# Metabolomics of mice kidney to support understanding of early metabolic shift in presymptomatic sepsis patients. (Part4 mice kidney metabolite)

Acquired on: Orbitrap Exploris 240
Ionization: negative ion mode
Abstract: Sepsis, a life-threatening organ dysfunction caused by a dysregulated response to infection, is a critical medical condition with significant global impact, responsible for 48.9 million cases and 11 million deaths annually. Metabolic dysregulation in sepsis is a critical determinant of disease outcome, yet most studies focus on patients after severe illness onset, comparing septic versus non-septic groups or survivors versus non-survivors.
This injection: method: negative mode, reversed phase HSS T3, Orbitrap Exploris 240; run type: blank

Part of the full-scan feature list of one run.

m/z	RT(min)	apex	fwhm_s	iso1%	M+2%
588.898	9.01	2.9e4	3	-	-
141.936	9.01	2.6e4	7	-	-
372.901	9.02	4.2e4	9	-	-
410.812	9.02	4.1e4	10	-	-
686.752	9.02	3.9e4	17	-	-
402.163	9.02	3.7e4	18	-	-
157.863	9.02	3.6e4	10	-	-
160.893	9.02	2.4e4	3	-	-
178.911	9.03	4.5e4	53	-	-
604.793	9.03	3.8e4	7	-	-
421.188	9.04	5.6e4	3	-	-
187.861	9.04	5.3e4	19	-	-
398.141	9.04	4.9e4	16	-	-
117.913	9.04	3.6e4	19	-	-
175.910	9.04	3.2e4	24	-	-
149.004	9.04	3.1e4	7	-	-
369.877	9.04	2.9e4	11	-	-
594.837	9.04	2.6e4	12	-	-
400.069	9.05	5.6e4	3	-	-
421.078	9.05	5.2e4	3	-	-
544.819	9.05	2.9e4	9	-	-
186.934	9.05	2.6e4	5	-	-
175.925	9.05	2.2e4	9	-	-
492.167	9.06	4.7e4	3	-	-
349.903	9.06	3.2e4	4	-	-
285.207	9.06	3.1e4	3	-	-
550.799	9.06	3.1e4	5	-	-
482.138	9.07	9.6e4	5	-	-
480.140	9.07	4.0e4	4	-	-
89.941	9.07	3.3e4	22	-	-
212.882	9.07	3.2e4	19	-	-
215.922	9.07	3.1e4	9	-	-
290.890	9.07	3.0e4	9	-	-
128.950	9.07	2.8e4	7	-	-
444.166	9.08	5.6e4	3	-	-
455.188	9.08	5.3e4	7	-	-
463.152	9.08	4.7e4	3	-	-
510.083	9.08	4.7e4	3	-	-
508.086	9.08	4.5e4	3	-	-
417.208	9.08	3.8e4	5	-	-
434.137	9.08	3.7e4	3	-	-
100.926	9.08	3.5e4	17	-	-
285.940	9.08	3.5e4	3	-	-
402.867	9.08	3.5e4	101	-	-
142.925	9.08	2.1e4	3	-	-
550.125	9.10	5.8e4	4	-	-
305.870	9.10	4.6e4	34	-	-
202.929	9.10	4.0e4	5	-	-
185.911	9.10	3.5e4	38	-	-
582.136	9.10	3.1e4	3	-	-
298.857	9.11	5.9e4	24	-	-
100.929	9.11	3.7e4	26	-	-
527.807	9.11	3.5e4	20	-	-
202.867	9.11	2.9e4	17	-	-
311.843	9.11	2.9e4	8	-	-
289.895	9.11	2.8e4	5	-	-
102.957	9.12	3.1e4	11	-	-
669.749	9.12	2.6e4	9	-	-
519.778	9.13	4.3e4	14	-	-
98.907	9.13	3.3e4	9	-	-
611.717	9.13	2.7e4	8	-	-
133.904	9.13	2.6e4	9	-	-
136.863	9.14	5.7e4	58	-	-
522.192	9.14	5.5e4	3	-	-
610.809	9.14	3.7e4	11	-	-
144.909	9.14	3.6e4	9	-	-
417.848	9.14	3.3e4	7	-	-
266.896	9.14	2.8e4	7	-	-
635.145	9.15	4.7e4	4	-	-
195.811	9.15	3.5e4	4	-	-
147.935	9.15	2.8e4	7	-	-
136.906	9.15	2.7e4	7	-	-
189.940	9.15	2.2e4	4	-	-
506.205	9.16	9.2e4	3	-	-
557.202	9.16	7.0e4	3	-	-
676.797	9.16	4.7e4	72	-	-
567.157	9.16	4.3e4	3	-	-
205.014	9.16	3.9e4	7	-	-
87.925	9.16	3.9e4	26	-	-
220.896	9.16	3.6e4	23	-	-
195.854	9.16	3.5e4	5	-	-
251.938	9.16	2.9e4	7	-	-
305.860	9.16	2.6e4	9	-	-
83.952	9.17	3.6e4	16	-	-
464.803	9.17	3.4e4	6	-	-
257.919	9.17	3.4e4	6	-	-
414.851	9.17	3.3e4	25	-	-
271.228	9.17	3.3e4	10	-	-
190.923	9.17	2.8e4	13	-	-
232.840	9.17	2.8e4	6	-	-
160.893	9.17	2.6e4	9	-	-
220.814	9.18	4.3e4	5	-	-
583.810	9.18	3.6e4	4	-	-
644.850	9.18	3.5e4	13	-	-
455.786	9.18	3.1e4	10	-	-
231.871	9.18	3.1e4	14	-	-
244.884	9.18	2.5e4	8	-	-
189.858	9.19	3.9e4	5	-	-
738.766	9.19	3.2e4	10	-	-
228.897	9.19	2.7e4	5	-	-
